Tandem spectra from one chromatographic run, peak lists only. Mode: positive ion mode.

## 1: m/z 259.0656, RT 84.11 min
241.2582	100
217.0864	69
231.2896	51
199.1129	50
240.2630	28
185.1717	27
216.1331	23
242.1953	20
153.0816	15
193.1360	13
156.9457	12
174.1735	11
190.0257	11
201.1859	11

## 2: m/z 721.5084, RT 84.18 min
705.4882	100
704.2631	22
184.0835	19
662.4694	15
661.5103	9
679.7213	7
185.0717	6
663.5164	6
335.2373	4
664.6036	4
678.5364	4

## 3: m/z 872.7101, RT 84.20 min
184.0289	100
855.7352	31
813.6562	25
854.9614	19
575.6685	9
687.9006	8
492.3276	8
689.5753	8
863.2976	6
840.2512	5
749.7245	5
854.0524	4
842.3177	4
603.0068	4

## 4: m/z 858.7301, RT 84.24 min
184.0072	100
185.0178	10
841.6709	10
840.7040	8

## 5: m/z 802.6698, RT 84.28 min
184.0244	100
784.5852	10

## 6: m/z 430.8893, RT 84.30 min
320.9390	100
318.9372	49
208.9371	9
413.3444	5
210.9215	4

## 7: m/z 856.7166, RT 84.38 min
183.9661	100
797.6749	5
838.6639	4

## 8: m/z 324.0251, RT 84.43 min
263.9489	100
264.9504	59
306.2147	27
305.3026	16
307.2655	10
288.2559	10
279.2032	5
180.1336	5
221.2047	5
295.7792	4
281.1581	4

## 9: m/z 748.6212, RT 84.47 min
183.9984	100
730.8123	13
729.9500	11
185.0714	10
688.3459	7
689.9772	7

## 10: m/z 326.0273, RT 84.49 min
266.9894	100
266.0059	42
224.9789	32
223.9783	7

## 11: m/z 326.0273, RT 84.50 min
265.9886	100
266.9847	36
308.2560	6
265.0312	5

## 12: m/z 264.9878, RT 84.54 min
222.9767	100
264.9871	75
223.9782	53
224.9789	20
221.9927	8

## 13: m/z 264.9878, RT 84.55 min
247.2186	100
205.1364	21
246.1852	16
209.1190	13
123.0605	12
219.1375	12
207.0732	12
181.1597	11
163.1288	10
137.1189	9
204.1442	8
175.8689	7
195.2014	6
206.1195	5

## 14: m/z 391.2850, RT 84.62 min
279.1096	100
148.9681	78
113.0544	27
261.1322	20
167.0392	16
71.0872	6
373.3464	5

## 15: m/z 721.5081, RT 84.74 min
183.9969	100
703.5806	36
702.6426	18
661.6309	18
662.8145	11
712.5808	10
465.2880	10
700.8333	10
706.9199	7
533.3519	7
595.3744	6
574.5441	6
660.5281	6
663.4625	6

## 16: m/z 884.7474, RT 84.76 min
183.9302	100
867.1648	14
826.7938	12
825.5717	10
848.7955	7
701.7102	6
838.9397	6
184.8863	6
866.2455	5
824.5007	5
618.6896	5

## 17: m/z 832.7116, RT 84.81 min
184.0283	100
814.4796	13
184.9987	12
355.1149	5
815.4517	5
796.3817	5
773.5609	5

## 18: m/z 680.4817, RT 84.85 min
680.4888	100
662.6531	25
620.4564	20
622.4831	14
663.5090	12
595.1593	9
661.7758	9
624.4813	8
650.4050	5
616.7004	5
619.1278	5
510.8387	5
578.1085	5
644.4738	4

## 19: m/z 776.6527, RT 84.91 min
184.0126	100
591.3596	11
758.3851	11
716.2948	7
185.0749	6
635.6180	6
754.9592	6
520.4871	5
750.3611	4

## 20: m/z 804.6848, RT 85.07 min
183.9718	100
786.6870	11
787.6819	6
744.6437	5
184.9612	5

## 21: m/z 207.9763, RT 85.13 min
190.1596	100
123.1145	84
179.0773	76
124.1432	49
166.1690	41
165.0679	34
178.1279	28
128.9866	24
180.0808	18
110.0298	15
148.1552	13

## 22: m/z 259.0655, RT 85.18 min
217.1105	100
199.2294	77
241.2593	65
231.1545	51
242.1381	38
159.1440	37
240.2721	31
216.1526	22
203.2150	21
175.1094	20
201.0307	19
165.1430	18
199.9822	17
173.1535	17

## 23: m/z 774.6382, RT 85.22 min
184.0212	100
756.7100	13
731.6195	11
714.4888	5
757.5026	4

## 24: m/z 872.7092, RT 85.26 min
184.0206	100
872.7086	90
854.5367	33
855.2871	23
812.5508	18
855.9222	18
687.8033	14
813.5446	13
863.2200	12
560.6324	8
575.4938	7
784.9890	7
492.4006	7
599.6043	6

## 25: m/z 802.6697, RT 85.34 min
184.0135	100
784.5604	13
785.5024	8
742.4229	5

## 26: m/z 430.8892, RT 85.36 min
320.9105	100
318.9003	51
208.9547	10
210.8831	5

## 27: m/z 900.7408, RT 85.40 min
841.6543	100
900.7275	57
183.9897	46
883.8792	30
882.8931	23
603.6342	16
865.7582	10
601.6135	9
882.0529	8
815.7286	8
621.7289	8
862.3297	5
520.4730	5
812.9021	5

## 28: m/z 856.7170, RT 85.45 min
184.0380	100
797.7633	11

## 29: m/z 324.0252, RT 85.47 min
263.9523	100
265.0422	45
305.2225	10
307.0414	10
306.2718	10

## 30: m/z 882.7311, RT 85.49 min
823.7135	100
184.0405	91
822.7517	39
864.6215	16
797.7869	12
865.7213	11
699.8181	8
600.5300	6
627.6867	6
625.7158	5
622.1350	5
824.7976	5
506.4818	4

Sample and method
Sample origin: Homo sapiens
MS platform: LTQ Orbitrap Velos
Preparation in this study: MPLEx chloroform/methanol extraction of cell monolayers; lipid (organic) phase analysed by LC-MS/MS on an LTQ Orbitrap Velos, positive mode, C18 (HSST3) column.
Strain: Calu-3
Treatment: mock infection
Material: cultured lung cells, lipid extract
Time: 7 h
Extract: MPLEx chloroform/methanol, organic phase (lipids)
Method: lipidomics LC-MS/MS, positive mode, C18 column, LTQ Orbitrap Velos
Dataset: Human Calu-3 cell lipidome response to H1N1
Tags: omics, lipidomics, H7N9
Repository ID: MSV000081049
